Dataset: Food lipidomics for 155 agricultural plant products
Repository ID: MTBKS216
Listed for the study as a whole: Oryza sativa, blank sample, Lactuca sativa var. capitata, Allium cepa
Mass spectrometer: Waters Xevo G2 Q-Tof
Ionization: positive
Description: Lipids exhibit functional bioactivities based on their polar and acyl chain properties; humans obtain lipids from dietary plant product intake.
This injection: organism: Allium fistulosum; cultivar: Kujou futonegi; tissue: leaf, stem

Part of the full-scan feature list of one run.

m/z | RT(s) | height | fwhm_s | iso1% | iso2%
950.8223 | 509 | 2.8e2 | 6 | - | -
952.8124 | 509 | 2.8e2 | 5 | - | -
241.2051 | 510 | 4.4e2 | 11 | - | -
930.8057 | 510 | 4.2e2 | 4 | - | -
697.4761 | 510 | 3.0e2 | 6 | - | -
879.7344 | 511 | 1.1e3 | 5 | - | -
763.7036 | 511 | 4.4e2 | 5 | - | -
895.7065 | 511 | 3.5e2 | 4 | - | -
953.8293 | 511 | 2.7e2 | 6 | - | -
810.7489 | 512 | 1.4e3 | 8 | 34 | 26
877.7770 | 512 | 8.7e2 | 10 | - | -
690.4999 | 512 | 4.6e2 | 5 | - | -
687.6494 | 512 | 1.4e3 | 4 | - | -
916.7941 | 512 | 6.2e2 | 4 | - | -
545.5094 | 512 | 5.8e2 | 5 | - | -
990.8498 | 512 | 4.6e2 | 4 | - | -
945.8203 | 512 | 3.6e2 | 8 | - | -
837.7691 | 512 | 3.3e2 | 7 | - | -
392.2921 | 512 | 2.7e2 | 5 | - | -
872.5781 | 513 | 1.3e3 | 19 | - | -
149.9304 | 513 | 9.1e2 | 9 | - | -
727.6761 | 513 | 5.9e2 | 7 | - | -
943.8644 | 513 | 3.9e2 | 6 | - | -
907.5196 | 513 | 3.9e2 | 12 | - | -
835.7075 | 514 | 6.9e2 | 8 | - | -
990.8705 | 514 | 6.8e2 | 5 | - | -
712.6857 | 514 | 6.0e2 | 13 | 41 | -
944.8430 | 514 | 3.6e2 | 6 | - | -
188.9593 | 515 | 8.0e2 | 6 | - | -
925.5750 | 515 | 6.6e2 | 4 | - | -
834.7149 | 515 | 6.5e2 | 7 | - | -
690.4899 | 515 | 6.1e2 | 7 | - | -
1085.7352 | 515 | 4.6e2 | 5 | - | -
780.5362 | 515 | 4.2e2 | 7 | - | -
709.7129 | 515 | 3.9e2 | 7 | - | -
536.4400 | 515 | 1.5e3 | 10 | - | -
959.8060 | 515 | 1.5e3 | 8 | - | -
718.5320 | 515 | 4.0e2 | 8 | - | -
999.8254 | 515 | 3.0e2 | 4 | - | -
1035.8736 | 517 | 1.6e3 | 7 | - | -
872.5706 | 517 | 1.1e3 | 14 | - | -
943.8447 | 517 | 1.1e3 | 8 | - | -
279.1574 | 517 | 7.3e2 | 5 | - | -
710.6901 | 517 | 4.4e2 | 10 | - | -
1031.9049 | 517 | 3.3e2 | 4 | - | -
758.5929 | 517 | 3.3e2 | 7 | - | -
273.2540 | 517 | 2.6e2 | 4 | - | -
998.8741 | 518 | 5.9e2 | 5 | - | -
1017.8893 | 518 | 3.7e2 | 8 | - | -
207.1605 | 518 | 2.8e2 | 12 | - | -
929.8111 | 519 | 6.3e2 | 14 | - | -
397.3796 | 519 | 3.0e2 | 6 | - | -
1040.8842 | 519 | 2.9e2 | 7 | - | -
928.8253 | 519 | 1.6e3 | 7 | - | -
915.7982 | 519 | 1.2e3 | 7 | - | -
391.2916 | 519 | 1.1e3 | 9 | - | -
863.7700 | 519 | 8.9e2 | 12 | - | -
904.8051 | 519 | 5.2e2 | 8 | - | -
171.1499 | 519 | 5.0e2 | 19 | - | -
837.7565 | 519 | 3.8e2 | 4 | - | -
764.7782 | 519 | 2.7e2 | 11 | - | -
745.6574 | 520 | 1.0e3 | 7 | - | -
190.9585 | 520 | 1.0e3 | 11 | - | -
795.5096 | 520 | 5.5e2 | 7 | - | -
617.6004 | 520 | 4.7e2 | 10 | - | -
203.1800 | 521 | 1.4e3 | 7 | - | -
188.9580 | 521 | 9.4e2 | 19 | - | -
758.5642 | 521 | 8.1e2 | 12 | 46 | -
217.1960 | 521 | 7.2e2 | 6 | - | -
191.1798 | 521 | 6.4e2 | 5 | - | -
299.2745 | 521 | 5.0e2 | 6 | - | -
167.0311 | 521 | 4.5e2 | 12 | - | -
756.5665 | 521 | 4.0e2 | 7 | - | -
693.6423 | 521 | 3.9e2 | 7 | - | -
271.2430 | 521 | 3.4e2 | 8 | - | -
241.2014 | 521 | 3.2e2 | 11 | - | -
712.6696 | 521 | 2.8e2 | 7 | - | -
392.2878 | 523 | 8.0e2 | 5 | - | -
784.5821 | 523 | 5.2e2 | 5 | - | -
782.5627 | 523 | 7.4e2 | 6 | - | -
939.8220 | 523 | 6.7e2 | 8 | 62 | -
802.7422 | 523 | 5.2e2 | 3 | 57 | -
709.6035 | 523 | 3.9e2 | 7 | - | -
747.6721 | 523 | 3.0e2 | 8 | - | -
575.5146 | 523 | 2.7e2 | 8 | - | -
690.5139 | 524 | 1.2e3 | 6 | - | -
147.9323 | 524 | 1.2e3 | 12 | - | -
914.8073 | 524 | 8.1e2 | 12 | - | -
1005.8228 | 524 | 7.9e2 | 6 | 58 | -
721.7473 | 524 | 5.9e2 | 6 | - | -
575.4996 | 524 | 3.6e2 | 22 | - | -
907.5074 | 524 | 2.9e2 | 11 | - | -
391.2839 | 525 | 1.6e3 | 39 | - | -
1318.3631 | 525 | 1.4e3 | 1 | - | -
893.5476 | 525 | 6.5e2 | 12 | - | -
715.5193 | 525 | 5.1e2 | 6 | - | -
1222.0441 | 525 | 4.5e2 | 7 | - | -
747.6199 | 525 | 4.4e2 | 3 | 59 | -
780.5606 | 525 | 4.4e2 | 13 | - | -
890.8082 | 525 | 3.9e2 | 12 | - | -
997.8700 | 525 | 3.4e2 | 6 | - | -
938.8094 | 525 | 1.1e3 | 6 | - | -
679.6255 | 525 | 9.6e2 | 6 | - | -
691.5057 | 525 | 4.7e2 | 13 | - | -
784.5906 | 525 | 3.8e2 | 2 | - | -
700.6983 | 525 | 3.7e2 | 1 | - | -
953.8528 | 525 | 7.2e2 | 8 | - | -
1321.3965 | 525 | 6.9e2 | 3 | - | -
826.7902 | 525 | 6.7e2 | 6 | - | -
782.5742 | 525 | 6.5e2 | 12 | - | -
747.6029 | 525 | 4.2e2 | 6 | - | -
167.0370 | 525 | 3.9e2 | 4 | - | -
992.8448 | 525 | 3.6e2 | 7 | - | -
865.7691 | 525 | 3.2e2 | 2 | 80 | -
714.4929 | 525 | 5.6e2 | 2 | - | -
1283.3488 | 525 | 3.8e2 | 5 | - | -
118.0879 | 525 | 3.4e2 | 6 | - | -
930.8325 | 526 | 3.2e2 | 6 | - | -
723.7249 | 526 | 3.0e2 | 4 | - | -
1317.3851 | 526 | 1.5e3 | 5 | 93 | 106
852.7803 | 526 | 5.2e2 | 2 | - | -
1221.0484 | 526 | 5.1e2 | 3 | - | -
941.8308 | 526 | 3.3e2 | 6 | - | -
392.2861 | 527 | 5.3e2 | 4 | - | -
953.8379 | 527 | 4.4e2 | 4 | 92 | -
932.7934 | 527 | 4.1e2 | 4 | - | -
1221.0705 | 527 | 3.6e2 | 16 | - | -
1036.8980 | 527 | 2.8e2 | 7 | - | -
1321.3388 | 527 | 2.8e2 | 3 | - | -
207.1591 | 527 | 2.6e2 | 4 | - | -
678.6158 | 528 | 1.5e3 | 9 | - | -
931.7634 | 528 | 8.1e2 | 6 | - | -
894.5367 | 528 | 6.0e2 | 6 | - | -
1035.8713 | 528 | 5.1e2 | 3 | - | -
825.7981 | 528 | 4.1e2 | 4 | - | -
997.8495 | 528 | 2.7e2 | 5 | - | -
966.8161 | 529 | 1.1e3 | 8 | - | -
170.1300 | 529 | 9.7e2 | 21 | - | -
383.3699 | 529 | 8.1e2 | 8 | - | -
891.8165 | 529 | 2.8e2 | 4 | - | -
1063.9183 | 529 | 2.6e2 | 5 | - | -
929.8373 | 530 | 1.1e3 | 7 | - | -
749.6189 | 530 | 1.0e3 | 3 | - | -
932.7585 | 530 | 5.0e2 | 4 | - | -
716.5173 | 530 | 4.1e2 | 5 | - | -
1113.7619 | 530 | 5.6e2 | 2 | - | -
722.7300 | 530 | 5.1e2 | 4 | - | -
852.8028 | 530 | 4.1e2 | 2 | - | -
850.7810 | 531 | 1.6e3 | 3 | - | -
691.6892 | 531 | 6.5e2 | 4 | - | -
714.4940 | 531 | 6.3e2 | 2 | 43 | -
369.3445 | 531 | 5.1e2 | 1 | - | -
893.5266 | 531 | 4.5e2 | 4 | - | -
792.7672 | 531 | 3.2e2 | 4 | - | -
1005.8572 | 531 | 5.6e2 | 5 | - | -
1007.8534 | 531 | 3.2e2 | 5 | - | -
1024.8913 | 531 | 1.2e3 | 7 | - | -
698.6783 | 531 | 1.0e3 | 6 | - | -
687.6026 | 531 | 7.0e2 | 8 | - | -
758.5679 | 531 | 6.3e2 | 6 | - | -
546.5039 | 531 | 4.5e2 | 3 | - | -
889.7956 | 531 | 4.2e2 | 5 | - | -
338.3407 | 531 | 4.2e2 | 2 | - | -
889.8259 | 531 | 2.6e2 | 8 | - | -
392.2817 | 532 | 4.4e2 | 7 | - | -
191.1787 | 532 | 2.9e2 | 2 | - | -
720.7280 | 532 | 7.8e2 | 3 | - | -
777.7871 | 532 | 5.2e2 | 8 | - | -
1221.0642 | 532 | 4.8e2 | 3 | - | -
890.8183 | 532 | 4.1e2 | 4 | - | -
778.7603 | 532 | 2.9e2 | 3 | - | -
410.3818 | 532 | 9.7e2 | 3 | - | -
872.5673 | 532 | 9.2e2 | 4 | 62 | -
171.1470 | 532 | 5.9e2 | 1 | - | -
170.1284 | 532 | 8.1e2 | 4 | - | -
793.4901 | 532 | 6.1e2 | 3 | - | -
795.6824 | 532 | 4.8e2 | 2 | - | -
783.5829 | 532 | 3.1e2 | 8 | - | -
722.7260 | 532 | 3.1e2 | 7 | - | -
737.7496 | 533 | 9.7e2 | 4 | - | -
719.7311 | 533 | 8.8e2 | 7 | - | -
759.6645 | 533 | 5.9e2 | 4 | - | -
760.6786 | 534 | 7.2e2 | 5 | - | -
917.8207 | 534 | 1.5e3 | 6 | 57 | -
882.7713 | 534 | 5.1e2 | 9 | - | -
739.5696 | 534 | 4.1e2 | 6 | - | -
299.2776 | 534 | 3.0e2 | 5 | - | -
736.7731 | 535 | 5.4e2 | 7 | - | -
392.2866 | 535 | 4.7e2 | 4 | - | -
1342.2183 | 535 | 4.3e2 | 7 | - | -
118.0894 | 535 | 3.7e2 | 7 | - | -
171.1313 | 535 | 2.9e2 | 8 | - | -
688.4797 | 536 | 9.4e2 | 6 | - | -
690.5049 | 536 | 9.1e2 | 15 | - | -
955.8229 | 536 | 5.2e2 | 7 | - | -
714.5616 | 536 | 4.2e2 | 8 | - | -
990.8641 | 536 | 4.0e2 | 5 | - | -
944.8326 | 536 | 3.5e2 | 8 | - | -
1125.8998 | 536 | 3.3e2 | 6 | - | -
872.5760 | 538 | 1.2e3 | 10 | - | -
